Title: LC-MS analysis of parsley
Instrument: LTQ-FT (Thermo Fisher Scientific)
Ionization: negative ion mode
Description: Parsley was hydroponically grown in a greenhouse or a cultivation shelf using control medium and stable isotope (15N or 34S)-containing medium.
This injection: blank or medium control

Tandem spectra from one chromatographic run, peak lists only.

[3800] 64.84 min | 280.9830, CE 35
mass/charge,int
175.2009,4.7
221.2373,6.4
235.2587,12.0
237.1370,46.1
253.0567,8.9
263.1165,88.4
265.0743,100.0
276.9038,6.8

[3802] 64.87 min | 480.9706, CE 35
mass/charge,int
216.9538,34.4
218.7931,75.3
245.2097,44.9
281.1915,90.1
323.2803,39.0
331.1191,100.0
339.4069,61.7
414.7481,23.3
419.3501,29.7
420.2843,25.8
434.2038,42.6
444.3159,35.9
461.1139,34.8
463.3803,91.6

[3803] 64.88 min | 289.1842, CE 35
mass/charge,int
271.2023,100.0

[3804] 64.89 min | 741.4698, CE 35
mass/charge,int
277.2361,15.1
413.0649,8.2
505.2748,100.0
533.1396,4.1
630.3754,4.2
654.8543,4.5
713.2288,8.0
722.4713,4.6
723.4422,5.0

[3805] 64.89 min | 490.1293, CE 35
mass/charge,int
342.9511,6.2
445.3653,85.8
446.2710,48.2
447.4401,6.6
454.2211,30.2
456.2475,100.0
472.9357,6.7
473.7455,5.6
474.3623,12.4

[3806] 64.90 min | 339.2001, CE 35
mass/charge,int
183.0324,100.0
183.8928,24.2
197.1216,60.3
198.2432,10.4
211.1108,7.1
239.2347,10.5
253.3061,12.1
275.3191,7.2
277.0516,5.9
279.0577,9.2
281.0302,7.9
295.1711,64.4
321.3199,81.2
323.2793,15.8

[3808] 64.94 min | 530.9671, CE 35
mass/charge,int
208.1864,30.6
219.0997,33.0
281.1121,100.0
331.1133,70.9
375.4049,31.3
381.0635,47.3
417.3134,64.8
434.5035,20.8
456.3362,41.5
462.2881,21.7
485.3726,52.4
494.2563,28.5
513.2495,63.0
526.5145,40.9

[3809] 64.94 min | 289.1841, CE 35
mass/charge,int
245.1865,7.2
271.2672,100.0

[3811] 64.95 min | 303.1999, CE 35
mass/charge,int
285.2914,100.0

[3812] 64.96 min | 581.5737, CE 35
mass/charge,int
331.1286,14.8
367.2777,26.6
395.4354,60.1
407.2390,30.1
476.9592,41.8
501.4545,21.5
512.9940,27.2
535.2857,37.5
538.5322,21.0
541.1661,35.7
551.7938,26.3
561.1231,17.7
562.0573,33.7
563.3030,100.0

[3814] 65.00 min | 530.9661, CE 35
mass/charge,int
268.9814,22.3
283.1786,22.4
330.8998,59.1
352.7525,21.4
381.1977,33.9
417.4590,31.3
434.3866,37.3
463.0849,39.8
471.5035,18.8
485.4504,35.2
487.4290,25.9
494.4897,33.4
512.6519,100.0
513.4539,37.0

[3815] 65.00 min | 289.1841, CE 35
mass/charge,int
271.1788,100.0

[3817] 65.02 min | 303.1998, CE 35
mass/charge,int
285.2622,100.0

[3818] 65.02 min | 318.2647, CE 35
mass/charge,int
246.2349,4.3
258.9372,4.7
268.0211,4.4
271.7870,7.2
274.9994,14.2
283.9765,4.3
291.2020,6.6
300.2335,100.0
302.2516,4.2

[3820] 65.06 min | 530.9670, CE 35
mass/charge,int
240.2510,15.4
268.8640,12.9
281.0524,51.4
295.3041,15.4
331.0302,100.0
381.0402,26.8
417.3295,38.8
434.3890,42.6
471.0984,18.3
484.9207,39.7
494.3285,97.9
511.3116,23.9
512.3746,16.5
513.0294,23.3

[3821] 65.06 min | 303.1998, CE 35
mass/charge,int
285.2149,100.0

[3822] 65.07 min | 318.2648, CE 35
mass/charge,int
254.1111,6.6
254.7853,4.2
274.1627,7.4
300.2114,100.0
301.1943,9.4

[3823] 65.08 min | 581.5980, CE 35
mass/charge,int
280.7654,23.4
367.3451,67.7
381.4700,70.1
391.3634,22.6
394.7354,28.1
395.4106,100.0
410.2388,30.3
412.2831,23.5
513.7591,26.4
524.0832,17.2
535.6006,22.4
537.4370,41.1
563.5780,37.6
571.9825,38.1

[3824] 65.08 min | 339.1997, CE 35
mass/charge,int
182.9908,100.0
184.0592,17.4
197.0219,63.2
198.1835,11.5
225.1457,9.7
241.2743,9.7
242.2882,7.5
275.1497,24.4
277.3131,6.8
295.2015,69.0
303.2133,8.6
321.1909,87.1
322.3685,10.3
323.3672,11.5

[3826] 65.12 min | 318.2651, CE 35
mass/charge,int
300.1628,100.0

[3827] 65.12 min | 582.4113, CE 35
mass/charge,int
197.1767,4.5
367.3902,77.8
381.2388,22.5
395.4227,100.0
532.5735,4.4
565.4252,6.2

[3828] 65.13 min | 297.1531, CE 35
mass/charge,int
183.0671,100.0
183.8683,10.2
197.0915,8.4
198.2408,4.5
234.2942,4.6
235.2216,13.9
249.2035,8.3
251.0420,6.3
253.1485,37.5
261.1705,7.3
279.2030,33.7
281.1153,29.1

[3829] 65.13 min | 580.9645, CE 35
mass/charge,int
219.0840,29.7
247.0994,37.7
281.1927,100.0
431.0518,47.2
459.1204,32.9
484.3969,61.5
485.2120,47.7
489.4425,49.0
512.1750,62.5
534.0652,80.4
535.2006,53.4
537.4120,61.5
540.9679,27.7
562.1362,55.0

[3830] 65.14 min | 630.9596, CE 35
mass/charge,int
280.9622,53.8
296.9683,61.8
368.9236,100.0
425.4731,70.5
555.2973,44.9
584.2815,53.1
585.0435,57.1
585.9232,90.5
587.1407,63.8
602.0521,60.4
608.0546,44.4
611.1325,57.0
612.2274,49.2
612.9598,42.3

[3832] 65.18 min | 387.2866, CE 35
mass/charge,int
229.1873,11.8
273.0461,11.0
289.1028,14.0
306.9966,19.7
325.2065,11.4
341.1682,66.1
343.2700,23.8
344.2485,12.1
345.1544,14.6
351.2037,11.3
369.2472,100.0
370.0637,29.9
371.3329,33.8
372.7619,10.5

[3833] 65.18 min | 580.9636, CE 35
mass/charge,int
281.0770,98.5
300.9927,41.5
307.0547,36.3
331.1716,100.0
465.2824,29.1
512.6946,60.6
520.3105,44.8
534.2582,79.2
535.0926,64.9
536.9100,46.3
545.6910,28.5
549.2357,29.4
562.5501,37.6
563.1808,57.4

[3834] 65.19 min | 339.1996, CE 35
mass/charge,int
169.9185,12.5
183.0949,100.0
184.1551,38.5
185.0366,9.5
197.0269,92.5
198.0575,6.6
267.1482,13.9
269.2432,8.9
275.2179,22.6
277.2220,18.2
279.1622,6.6
292.9805,9.7
295.1953,56.1
321.3118,73.8

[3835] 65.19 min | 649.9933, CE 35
mass/charge,int
419.1124,21.0
441.0894,25.3
489.3224,38.9
517.1741,18.2
563.4520,20.4
581.3785,28.9
590.0992,14.3
603.7319,32.7
604.5320,100.0
605.7859,31.7
606.4967,21.7
613.3026,16.1
622.2739,11.5
623.0267,12.0

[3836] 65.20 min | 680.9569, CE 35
mass/charge,int
480.9456,23.3
483.3916,34.7
536.8003,31.1
583.0888,100.0
592.2876,54.0
596.4051,30.0
600.3212,28.0
607.1965,33.5
612.8478,32.0
634.5379,37.0
636.3788,24.1
644.4355,62.6
654.1406,28.8
672.3436,29.0

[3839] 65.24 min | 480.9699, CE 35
mass/charge,int
169.0032,61.4
219.0047,22.9
229.2402,26.8
245.2189,41.7
281.0304,82.1
282.1370,22.1
307.2271,24.3
331.0341,100.0
339.2276,21.5
408.2704,33.4
435.4042,38.2
436.3131,22.0
437.4571,76.7
463.2636,74.7

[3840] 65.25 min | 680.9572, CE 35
mass/charge,int
274.8235,60.6
319.1056,57.2
381.0310,44.8
385.1071,65.6
525.0054,100.0
589.8174,55.2
593.6057,73.0
618.4237,49.0
634.7449,88.6
636.5322,75.0
645.4932,51.3
658.5920,40.7
660.2088,56.2
661.0255,66.7

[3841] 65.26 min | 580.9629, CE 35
mass/charge,int
381.2300,23.7
449.8996,16.4
489.7802,18.2
493.2857,23.0
500.2479,20.8
522.5831,27.1
534.8800,100.0
540.2995,34.8
547.2073,16.4
560.9653,58.2
562.2335,48.8
563.3394,28.1
571.7579,16.2
575.2753,17.7

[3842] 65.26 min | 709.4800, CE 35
mass/charge,int
279.2120,100.0
280.3408,39.6
411.9902,5.7
447.1165,7.0
448.5263,8.8
621.2551,25.6
625.8676,15.4
629.9640,10.2
632.8232,9.2
642.4257,20.3
664.0232,17.2
665.1818,7.8
666.9752,19.6
674.3564,12.5

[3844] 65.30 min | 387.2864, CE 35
mass/charge,int
271.1505,20.1
327.3503,50.1
328.9973,18.1
341.1497,100.0
342.6654,10.6
343.2783,69.4
351.2223,29.4
355.1059,14.3
357.0022,6.9
367.0366,13.7
369.3136,95.8
370.1461,22.4
371.3350,47.2
372.7571,7.1

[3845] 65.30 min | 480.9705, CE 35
mass/charge,int
169.0709,35.2
219.0622,16.0
244.9498,24.9
281.1752,75.1
331.0598,100.0
344.0855,19.9
368.2560,24.5
395.4382,14.6
413.3488,17.7
434.7485,27.8
435.5152,15.7
436.9896,23.0
462.3051,28.0
463.1872,63.6

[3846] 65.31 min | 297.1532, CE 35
mass/charge,int
183.0181,100.0
184.0621,14.2
197.1588,8.4
198.0852,4.0
233.2139,6.5
249.1055,5.7
251.0326,6.1
269.2722,4.8
279.1916,24.8
280.9850,11.9

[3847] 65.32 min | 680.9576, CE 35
mass/charge,int
324.2704,12.6
331.0994,19.9
431.0819,14.1
431.9874,12.6
480.8951,100.0
532.2678,19.1
621.8293,13.4
630.5410,14.8
634.7738,40.1
636.9636,15.3
644.1954,44.5
661.1556,17.1
663.6364,23.2
672.0895,27.0

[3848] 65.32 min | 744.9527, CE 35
mass/charge,int
278.2465,6.2
279.3338,13.5
280.1801,6.3
390.8347,4.0
415.3490,5.6
433.1044,4.0
507.1738,44.8
508.2224,63.6
681.0560,100.0
683.2803,4.6
726.9296,6.0

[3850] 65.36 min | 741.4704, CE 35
mass/charge,int
277.2272,5.0
413.3587,5.0
505.3364,100.0
657.0018,7.2
695.2521,4.2
696.0326,4.1
707.7755,6.3
722.4803,4.9

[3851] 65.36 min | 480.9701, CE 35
mass/charge,int
169.0691,29.5
219.1708,14.1
244.9472,48.5
281.0921,69.2
321.1698,19.6
331.0265,100.0
333.1803,10.3
334.9525,14.5
389.4580,12.5
436.4827,26.1
437.5158,70.7
441.0262,13.9
445.1417,18.5
463.3117,38.7

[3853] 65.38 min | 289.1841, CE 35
mass/charge,int
271.1454,100.0

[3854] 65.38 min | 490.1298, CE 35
mass/charge,int
444.3441,14.2
454.1596,100.0
471.2409,4.2

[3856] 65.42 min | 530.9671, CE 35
mass/charge,int
269.0031,57.3
281.0529,52.3
323.0682,30.2
332.2213,26.4
442.8252,32.6
468.2060,31.8
478.0391,80.4
484.5622,27.0
486.6761,100.0
494.5834,70.7
495.5345,28.9
500.8140,34.1
512.2974,28.5
513.3458,64.4

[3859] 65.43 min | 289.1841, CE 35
mass/charge,int
271.1857,100.0

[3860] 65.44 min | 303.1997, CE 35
mass/charge,int
285.1878,100.0

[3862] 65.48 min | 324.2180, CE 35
mass/charge,int
125.0495,4.3
183.0938,51.2
184.0254,6.5
198.1277,9.2
261.3299,9.0
263.1757,100.0
279.2097,42.4
280.2338,6.6
281.0977,4.4
296.2324,6.1
306.0473,24.4
307.2318,95.6

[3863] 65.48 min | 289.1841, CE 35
mass/charge,int
271.2420,100.0

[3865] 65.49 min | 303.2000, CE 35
mass/charge,int
285.3114,100.0

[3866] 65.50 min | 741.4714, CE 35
mass/charge,int
277.1744,5.9
505.2849,100.0
507.4814,4.0
634.9768,5.9

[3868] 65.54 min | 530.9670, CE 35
mass/charge,int
269.0345,35.0
281.0002,92.0
331.1431,100.0
381.1392,64.2
435.3852,48.4
441.9860,50.9
462.7360,42.3
469.3209,91.5
473.5113,43.7
485.0033,61.7
494.4917,45.5
495.2911,84.3
498.4711,35.2
512.0950,47.4

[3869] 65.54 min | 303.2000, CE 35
mass/charge,int
285.2446,100.0

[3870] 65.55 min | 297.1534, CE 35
mass/charge,int
183.0617,100.0
184.0949,7.1
197.0463,8.9
238.9905,6.8
253.2266,20.9
279.3268,19.5
281.1118,19.2

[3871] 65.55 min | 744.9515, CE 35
mass/charge,int
279.1867,7.1
280.2656,6.8
507.3253,42.1
508.3060,48.1
509.3912,5.3
681.0480,100.0
699.3862,9.6
701.1769,4.6
703.1179,5.6
708.4942,4.8
725.0245,6.6

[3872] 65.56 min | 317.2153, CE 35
mass/charge,int
299.2680,100.0

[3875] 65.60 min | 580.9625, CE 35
mass/charge,int
219.1366,49.9
221.7997,86.4
281.9554,50.7
457.1190,79.7
479.2025,65.2
513.2291,46.9
518.6196,56.6
523.5359,64.8
534.2809,93.7
536.0753,70.6
537.2264,87.9
544.2242,100.0
545.4752,72.9
561.2879,94.3

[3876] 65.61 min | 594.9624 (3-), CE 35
mass/charge,int
531.0188,100.0
548.4285,9.5
549.3394,5.4
550.5571,4.5
575.5069,4.2
576.7686,4.0
577.5593,4.9

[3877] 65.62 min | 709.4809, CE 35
mass/charge,int
279.2907,100.0
380.0458,24.6
429.0174,7.5
438.4927,7.0
447.2607,40.2
454.1550,9.4
587.2994,8.0
620.9468,8.2
622.4453,11.3
624.0331,21.5
626.1948,16.0
663.9761,23.6
667.4916,26.6
691.8498,11.8

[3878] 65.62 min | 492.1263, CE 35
mass/charge,int
257.0909,4.4
445.3811,34.5
446.3230,35.6
447.5158,4.2
449.3424,4.8
454.2566,59.2
456.2302,100.0
474.0487,12.9

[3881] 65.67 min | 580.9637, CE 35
mass/charge,int
203.8454,21.0
269.1739,20.8
280.9887,38.0
318.9396,54.4
331.1195,38.4
365.3398,47.8
489.2543,21.2
495.5928,31.2
516.9528,49.7
521.6364,21.1
534.7941,38.7
536.9679,44.1
545.0459,40.6
562.3256,100.0

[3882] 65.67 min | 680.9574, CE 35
mass/charge,int
268.8640,46.5
319.1375,75.2
381.1772,37.4
407.2225,49.3
457.3459,48.3
499.1773,37.1
502.9784,60.3
544.7298,37.1
590.4589,53.4
635.4527,44.3
647.2733,100.0
661.2158,49.8
662.5105,98.9
666.3849,54.6

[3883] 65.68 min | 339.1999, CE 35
mass/charge,int
169.8500,6.2
183.0952,100.0
183.9600,18.8
196.9626,37.2
198.2043,6.4
233.0403,5.9
239.8888,4.9
270.8390,7.3
276.2974,6.4
277.2601,28.0
279.1360,8.6
281.0726,13.1
295.1623,17.5
321.2811,82.9

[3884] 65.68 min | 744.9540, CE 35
mass/charge,int
414.1216,8.1
456.2161,4.6
490.4568,5.0
507.4563,30.5
508.3519,100.0
509.4618,9.4
681.0400,71.6
681.6754,6.0
698.5644,4.6
699.5829,24.7
727.4733,6.9

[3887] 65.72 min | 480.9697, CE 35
mass/charge,int
169.0045,38.0
245.0999,44.5
281.1322,100.0
325.1776,15.5
331.0570,56.7
385.2130,17.2
393.1726,19.7
412.9844,19.9
437.5133,16.1
444.3975,38.7
445.2956,21.0
460.8521,23.4
462.1796,42.3
463.2726,42.3

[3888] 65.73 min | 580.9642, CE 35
mass/charge,int
222.0599,23.8
331.1379,44.7
381.0064,60.7
405.9568,33.0
430.9910,25.1
485.3649,25.3
521.2841,43.1
533.8156,55.3
535.2137,74.0
541.1190,36.3
544.4661,39.3
551.5801,35.8
562.8741,100.0
563.6141,24.7

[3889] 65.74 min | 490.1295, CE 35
mass/charge,int
384.7756,4.0
443.4216,5.6
444.2194,6.9
454.3051,100.0
472.3069,4.1

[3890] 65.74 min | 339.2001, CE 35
mass/charge,int
135.1722,6.0
183.0281,100.0
184.0563,11.7
197.0399,93.2
198.0916,17.2
225.1926,9.3
227.1660,7.2
230.9943,6.2
266.7434,7.5
275.1705,18.1
277.0282,17.3
295.0917,73.9
312.1394,6.0
321.3020,82.7

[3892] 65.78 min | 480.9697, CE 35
mass/charge,int
169.0997,39.5
219.0282,61.9
281.1159,100.0
323.3168,46.9
324.7726,45.8
331.1186,82.4
381.1594,30.2
387.2285,45.4
435.1422,33.1
436.2213,30.4
453.4444,26.2
462.1619,80.7
463.1423,56.6
464.2897,42.5

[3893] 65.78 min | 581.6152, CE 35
mass/charge,int
319.1373,76.8
353.3423,56.4
358.9990,41.5
380.9711,43.1
409.3834,47.2
480.8954,44.3
482.1450,48.5
494.2314,43.3
497.1679,79.8
535.1541,91.4
536.1772,38.0
543.5229,50.9
559.0757,56.7
559.7598,100.0

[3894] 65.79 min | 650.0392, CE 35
mass/charge,int
353.1315,16.0
393.3141,19.8
529.4908,14.3
545.0812,26.7
569.5085,11.7
576.7784,15.5
585.7468,35.4
590.0460,36.2
604.2376,100.0
606.1468,45.6
611.1577,12.3
621.4079,20.9
626.8984,13.2
631.4618,42.1

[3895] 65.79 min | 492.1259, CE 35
mass/charge,int
420.0711,4.6
423.9774,7.6
445.3980,64.7
446.3032,51.4
447.7802,7.6
448.6779,4.9
454.2450,40.9
456.1693,100.0
473.3758,8.3
474.1966,14.3

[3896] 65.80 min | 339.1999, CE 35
mass/charge,int
183.0395,100.0
184.1408,18.2
197.0426,51.2
199.0479,7.1
239.2505,8.9
274.8272,10.2
276.9904,16.7
291.3317,7.6
293.2261,8.1
295.2963,35.1
296.0192,6.2
321.2109,90.6
321.9222,10.6
323.0860,13.2

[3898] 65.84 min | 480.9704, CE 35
mass/charge,int
166.9336,18.0
168.9079,61.4
280.9988,33.3
331.0508,41.8
352.9880,22.0
379.2339,17.3
418.7665,27.2
419.4092,23.1
421.2798,26.1
434.2909,36.8
435.3968,45.8
437.0745,100.0
461.2154,15.4
463.2048,34.8

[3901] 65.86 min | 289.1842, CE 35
mass/charge,int
271.1677,100.0

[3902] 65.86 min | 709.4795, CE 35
mass/charge,int
261.1935,9.5
279.1823,100.0
280.2545,37.6
371.8604,26.4
448.1481,14.2
528.7438,10.0
606.0350,33.6
642.0016,16.2
642.6571,12.1
663.9526,26.8
678.6528,20.1
684.4367,11.4
689.9113,9.1
693.5217,11.8

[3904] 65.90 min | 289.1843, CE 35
mass/charge,int
271.1667,100.0

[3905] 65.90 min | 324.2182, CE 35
mass/charge,int
182.9423,74.6
184.0363,16.0
197.0325,10.7
261.2632,16.0
263.2303,80.6
271.1722,5.3
279.2328,100.0
280.1494,6.6
282.2950,6.0
289.3510,7.6
296.3004,6.4
305.6879,14.9
306.3452,17.4
307.3121,82.5

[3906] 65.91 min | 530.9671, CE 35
mass/charge,int
268.9537,57.9
280.9352,44.1
331.0582,25.1
381.0267,88.0
427.2451,49.2
431.3626,41.4
434.3200,72.0
484.0379,80.8
484.9269,100.0
486.2951,70.2
497.1105,20.4
501.2098,27.7
513.4534,56.1
517.4540,21.1

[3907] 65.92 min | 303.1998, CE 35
mass/charge,int
285.2150,100.0

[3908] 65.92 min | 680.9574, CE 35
mass/charge,int
275.2329,24.0
281.0855,66.0
285.3334,42.0
368.6655,83.7
381.0972,47.6
481.2414,82.1
584.4869,98.6
589.9637,55.5
611.9368,24.5
617.1492,80.6
620.6099,100.0
626.6927,32.5
642.4838,43.7
663.3213,27.7

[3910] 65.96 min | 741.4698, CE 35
mass/charge,int
253.1740,7.0
277.2354,13.3
505.3619,100.0
656.9626,6.7
683.9319,4.1
694.7265,9.8
695.3940,5.2
723.1719,12.0

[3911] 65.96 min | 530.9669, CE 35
mass/charge,int
269.2282,74.5
280.9343,49.6
331.1345,96.0
340.2277,38.2
342.2699,35.1
380.9385,23.4
431.1573,100.0
434.3483,69.3
435.4753,31.5
461.0214,27.9
468.1214,35.0
484.6923,28.7
485.4269,26.4
512.7064,43.9

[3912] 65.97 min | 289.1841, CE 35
mass/charge,int
271.2232,100.0

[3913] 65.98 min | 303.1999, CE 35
mass/charge,int
285.2045,100.0

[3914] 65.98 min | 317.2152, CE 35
mass/charge,int
273.0650,4.0
299.1952,100.0

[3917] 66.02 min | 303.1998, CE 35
mass/charge,int
285.2937,100.0

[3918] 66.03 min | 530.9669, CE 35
mass/charge,int
169.0072,33.5
281.0115,100.0
331.0530,42.7
380.9857,76.4
386.6520,33.9
395.2190,26.0
408.0915,52.2
416.2101,54.0
431.1708,95.8
485.3038,47.8
487.0685,58.3
510.9744,28.3
512.5115,73.9
513.2817,38.2

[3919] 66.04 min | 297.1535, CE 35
mass/charge,int
169.9924,6.0
183.0444,100.0
183.9943,14.9
184.9820,4.1
197.0072,4.7
226.1186,4.8
233.2466,9.3
253.1224,29.5
278.8788,8.0
281.1632,6.6

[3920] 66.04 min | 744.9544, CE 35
mass/charge,int
279.1211,8.5
415.1515,4.9
445.1744,4.1
507.4232,42.7
508.4197,60.9
509.6989,5.9
681.0869,100.0
707.4491,5.0
721.9438,5.0

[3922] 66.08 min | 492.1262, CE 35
mass/charge,int
445.2875,72.7
446.3163,35.1
453.2306,4.9
454.2199,33.7
456.2102,100.0
473.9239,7.8

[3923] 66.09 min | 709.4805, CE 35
mass/charge,int
279.2453,100.0
280.2596,95.6
448.1870,7.6
454.0665,8.7
469.6626,7.6
625.0103,9.8
625.9282,10.9
664.1755,6.7
666.7292,9.5
672.6823,11.7
674.8904,15.1
691.7799,8.6
692.7097,10.4
702.2048,7.6

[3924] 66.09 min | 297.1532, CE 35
mass/charge,int
182.9938,100.0
184.0999,17.1
197.0835,5.3
251.0993,5.5
253.2087,17.0
279.2663,20.4
281.1612,11.7
